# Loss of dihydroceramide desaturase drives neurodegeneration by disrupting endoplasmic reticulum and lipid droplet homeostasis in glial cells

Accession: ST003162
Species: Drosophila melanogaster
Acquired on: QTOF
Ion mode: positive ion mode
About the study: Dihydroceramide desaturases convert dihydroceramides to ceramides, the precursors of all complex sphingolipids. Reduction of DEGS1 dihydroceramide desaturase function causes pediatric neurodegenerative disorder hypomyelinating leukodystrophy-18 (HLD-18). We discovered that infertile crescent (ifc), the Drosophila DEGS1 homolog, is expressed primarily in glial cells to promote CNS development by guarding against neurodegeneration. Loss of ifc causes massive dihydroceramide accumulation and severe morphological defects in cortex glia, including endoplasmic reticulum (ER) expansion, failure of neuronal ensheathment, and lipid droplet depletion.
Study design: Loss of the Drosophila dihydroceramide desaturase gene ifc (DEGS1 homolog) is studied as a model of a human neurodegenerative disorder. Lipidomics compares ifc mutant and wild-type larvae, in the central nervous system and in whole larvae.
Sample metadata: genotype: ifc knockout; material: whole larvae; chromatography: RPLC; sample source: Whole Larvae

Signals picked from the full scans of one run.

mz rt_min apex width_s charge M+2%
694.634 18.76 1.9e3 6 1 -
575.503 18.77 3.1e3 7 - -
576.517 18.78 1.5e3 5 - -
803.635 18.79 1.4e3 7 - -
584.560 18.80 1.5e3 7 - -
631.574 18.80 1.8e3 8 - -
576.508 18.82 1.4e3 2 - -
606.543 18.85 2.5e3 6 1 -
772.587 18.86 3.3e3 6 1 -
657.485 18.96 8.5e3 6 1 20
636.556 18.96 7.3e3 6 1 13
226.952 18.97 2.7e3 273 - -
114.091 19.06 1.5e3 50 - -
760.585 19.10 2.5e3 8 1 -
620.559 19.14 1.6e3 8 - -
123.090 19.17 2.2e3 101 - -
205.069 19.17 1.4e3 95 - -
600.520 19.24 2.1e3 15 1 -
816.647 19.24 2.4e3 7 1 -
603.523 19.28 1.9e3 8 - -
568.566 19.29 8.7e3 6 1 8
652.671 19.29 8.6e3 8 1 -
605.476 19.29 1.7e3 13 - -
639.658 19.29 1.6e3 20 - -
590.548 19.29 8.9e3 6 1 12
587.548 19.29 6.5e3 8 1 -
623.620 19.30 2.4e3 7 - -
606.521 19.30 1.9e3 7 1 -
624.633 19.30 1.7e3 11 - -
609.602 19.30 1.6e3 10 - -
669.689 19.30 1.6e3 5 - -
732.584 19.32 1.4e3 6 - -
425.214 19.34 2.2e3 149 - -
647.465 19.36 9.5e3 6 1 19
696.614 19.37 2.2e3 6 1 -
596.597 19.38 4.1e3 11 1 -
710.629 19.38 3.0e3 5 1 -
652.551 19.44 5.5e3 7 1 -
673.480 19.45 2.9e3 8 1 -
657.506 19.46 4.1e3 7 1 17
591.496 19.52 4.2e3 7 1 -
607.470 19.53 2.1e3 7 - -
774.601 19.55 2.6e3 7 1 -
769.594 19.56 1.4e3 12 - -
441.298 19.58 2.5e3 236 - -
696.650 19.61 1.6e3 5 - -
577.519 19.62 2.5e3 5 1 -
685.497 19.62 1.5e3 4 - -
659.501 19.69 5.1e3 6 1 20
643.527 19.70 8.3e3 6 1 13
638.573 19.70 4.3e3 6 1 -
93.037 19.70 1.7e3 27 - -
64.006 19.72 1.5e3 83 - -
679.431 19.76 2.0e3 7 - -
123.090 19.77 2.0e3 55 - -
624.235 19.78 1.4e3 6 - -
439.214 19.83 1.4e3 197 - -
453.229 19.89 1.7e3 171 - -
125.986 19.90 1.4e3 31 - -
745.594 20.08 1.6e3 12 1 -
217.105 20.08 1.4e3 103 - -
628.551 20.12 2.0e3 20 1 -
633.507 20.16 1.4e3 12 - -
771.612 20.18 1.7e3 10 1 -
680.703 20.20 5.0e3 7 1 -
615.580 20.20 3.5e3 8 - -
766.654 20.20 1.4e3 12 1 -
593.598 20.22 7.3e3 7 1 -
616.583 20.22 1.5e3 7 - -
659.522 20.23 6.9e3 6 1 -
654.566 20.24 9.4e3 6 1 12
797.626 20.24 1.7e3 9 1 -
724.644 20.24 1.4e3 6 1 -
675.496 20.25 4.6e3 6 1 21
738.661 20.25 1.9e3 6 1 -
685.538 20.29 1.4e3 10 1 -
680.582 20.30 1.7e3 8 - -
784.665 20.37 1.4e3 11 1 -
619.527 20.39 7.9e3 7 1 -
614.571 20.39 2.2e3 7 - -
635.501 20.41 3.5e3 7 1 -
579.535 20.41 1.7e3 6 - -
645.543 20.47 1.6e3 7 1 -
906.848 20.52 1.5e3 5 - -
624.630 20.53 5.6e3 10 1 -
698.255 20.53 1.9e3 4 1 60
832.240 20.58 1.6e3 12 - -
833.240 20.59 1.5e3 9 - -
945.808 20.65 2.0e3 7 1 -
661.538 20.66 3.7e3 6 1 -
677.511 20.66 2.0e3 7 - -
656.582 20.67 3.6e3 9 - -
261.131 20.75 1.4e3 59 - -
760.863 20.78 2.3e3 7 1 -
122.054 20.83 1.4e3 18 - -
123.091 20.85 1.7e3 2 - -
703.527 20.88 2.4e3 10 - -
766.690 20.88 1.5e3 12 1 -
687.553 20.90 3.9e3 9 1 -
682.598 20.90 4.1e3 15 1 -
123.089 20.90 1.9e3 14 - -
657.586 20.92 1.7e3 8 - -
771.605 20.92 1.4e3 6 - -
744.592 20.94 5.3e3 6 1 26
765.523 20.94 2.6e3 6 - -
749.548 20.95 5.0e3 6 - -
727.566 20.95 2.0e3 6 - -
713.569 21.00 5.4e3 7 1 -
729.543 21.00 3.7e3 11 1 23
708.614 21.00 5.6e3 14 1 16
792.706 21.00 1.6e3 16 1 -
551.388 21.07 7.6e3 11 1 15
109.076 21.07 1.6e3 64 - -
90.977 21.08 2.7e3 112 - -
739.584 21.09 2.8e3 14 1 -
734.630 21.10 2.8e3 17 1 -
755.559 21.11 1.9e3 19 - -
123.092 21.12 1.8e3 2 - -
607.566 21.12 1.6e3 7 - -
647.560 21.13 8.4e3 6 1 13
642.602 21.13 2.4e3 7 1 -
911.730 21.13 1.7e3 16 - -
663.533 21.14 3.3e3 7 1 -
772.273 21.15 2.2e3 6 1 64
832.240 21.16 4.1e3 6 1 69
230.064 21.20 1.7e3 170 - -
216.923 21.29 1.6e3 113 - -
788.894 21.29 8.1e3 6 1 20
369.428 21.29 1.4e3 47 - -
737.560 21.30 1.8e3 11 1 -
732.617 21.30 1.5e3 4 - -
906.258 21.31 1.9e3 9 1 75
705.543 21.35 4.0e3 6 1 -
684.614 21.36 8.7e3 5 1 13
689.569 21.36 7.3e3 5 1 -
786.701 21.37 1.9e3 6 - -
768.707 21.38 2.8e3 6 1 -
754.692 21.38 2.1e3 6 1 -
800.716 21.39 4.0e3 6 1 25
721.578 21.39 2.6e3 7 1 -
699.596 21.39 2.4e3 7 1 -
731.559 21.44 6.2e3 7 1 27
794.723 21.44 4.2e3 14 1 27
780.707 21.44 3.1e3 7 1 -
129.102 21.50 1.6e3 35 - -
764.661 21.59 1.5e3 17 - -
806.722 21.62 2.6e3 14 1 -
757.574 21.63 6.2e3 14 1 24
820.738 21.64 3.8e3 14 1 23
738.651 21.65 1.9e3 16 - -
846.753 21.65 1.8e3 14 1 -
848.291 21.66 1.8e3 5 - -
783.590 21.68 3.4e3 12 1 24
906.258 21.68 2.0e3 5 - -
762.660 21.68 5.9e3 11 1 -
846.292 21.68 2.5e3 6 1 -
123.086 21.68 1.8e3 5 - -
767.615 21.70 5.1e3 15 1 17
907.259 21.70 2.0e3 6 - -
729.600 21.75 1.7e3 13 1 -
724.645 21.77 1.8e3 14 1 -
363.231 21.80 3.0e3 265 - -
980.277 21.88 2.2e3 9 1 81
750.659 21.89 1.5e3 12 1 -
733.574 21.96 4.4e3 5 1 -
717.600 21.97 9.2e3 6 1 13
796.738 21.97 4.3e3 6 1 -
782.722 21.97 3.1e3 6 1 -
817.611 21.98 1.5e3 4 - -
812.655 21.98 1.5e3 6 1 -
123.090 22.01 2.4e3 25 - -
794.723 22.02 2.4e3 6 1 -
808.738 22.02 6.7e3 6 1 18
779.686 22.02 2.5e3 6 - -
780.698 22.02 2.2e3 6 - -
806.713 22.05 1.9e3 6 - -
848.769 22.06 8.1e3 7 1 19
820.738 22.07 2.0e3 7 1 -
834.754 22.07 6.1e3 7 1 19
805.702 22.07 2.4e3 7 - -
921.311 22.09 2.6e3 5 1 47
920.310 22.09 2.3e3 6 - -
874.785 22.10 2.7e3 10 1 -
790.692 22.11 8.2e3 11 1 27
795.647 22.12 6.6e3 12 1 -
811.621 22.12 3.5e3 12 1 -
860.769 22.12 2.0e3 12 1 -
123.088 22.13 1.9e3 3 - -
817.707 22.22 1.7e3 10 - -
726.662 22.25 1.5e3 12 - -
757.631 22.27 2.1e3 7 1 -
816.706 22.27 1.9e3 9 - -
821.663 22.28 1.4e3 9 - -
752.676 22.29 2.8e3 8 1 -
783.647 22.32 1.6e3 8 - -
205.069 22.32 1.6e3 137 - -
1055.297 22.33 2.3e3 7 - -
778.690 22.33 1.4e3 14 - -
1056.295 22.34 2.7e3 6 1 -
1054.296 22.36 2.3e3 7 - -
